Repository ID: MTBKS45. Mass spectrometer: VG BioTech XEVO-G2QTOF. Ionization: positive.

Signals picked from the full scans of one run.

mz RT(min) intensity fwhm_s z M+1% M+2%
184.987 7.60 4.3e2 1 - - -
186.981 7.60 3.1e2 1 - - -
137.986 7.60 3.6e2 1 - - -
171.994 7.61 4.5e2 1 - - -
169.978 7.61 4.2e2 1 1 16 -
113.964 7.61 3.4e2 2 - - -
154.990 7.62 4.4e2 6 - - -
158.002 7.62 4.6e2 1 - - -
128.951 7.62 4.1e2 1 - - -
186.980 7.62 3.3e2 1 - - -
186.962 7.62 5.5e2 1 - - -
184.984 7.62 4.7e2 2 - - -
137.988 7.63 3.0e2 3 - - -
156.967 7.63 3.5e2 3 - - -
141.959 7.64 5.1e2 4 - - -
176.973 7.64 2.8e2 1 - - -
139.988 7.64 3.2e2 3 - - -
159.964 7.64 3.1e2 1 - - -
199.986 7.64 3.7e2 1 - - -
184.984 7.65 5.0e2 1 - - -
111.520 7.65 3.8e2 1 - - -
113.016 7.65 4.5e2 1 - - -
171.991 7.65 3.2e2 1 - - -
223.988 7.65 2.8e2 1 - - -
156.969 7.66 3.1e2 0 - - -
139.985 7.66 2.8e2 1 - - -
159.963 7.66 2.7e2 1 - - -
228.273 7.66 2.7e2 1 - - -
113.017 7.67 4.3e2 1 - - -
184.986 7.67 5.2e2 4 - - -
158.003 7.68 4.0e2 1 - - -
182.985 7.68 5.8e2 5 - - -
109.021 7.69 3.1e2 0 - - -
169.977 7.69 3.2e2 3 - - -
159.963 7.71 3.1e2 1 - - -
171.994 7.71 2.9e2 1 - - -
149.023 7.71 4.1e2 1 - - -
112.520 7.72 3.0e2 1 - - -
139.989 7.73 4.2e2 1 - - -
113.963 7.73 2.8e2 2 - - -
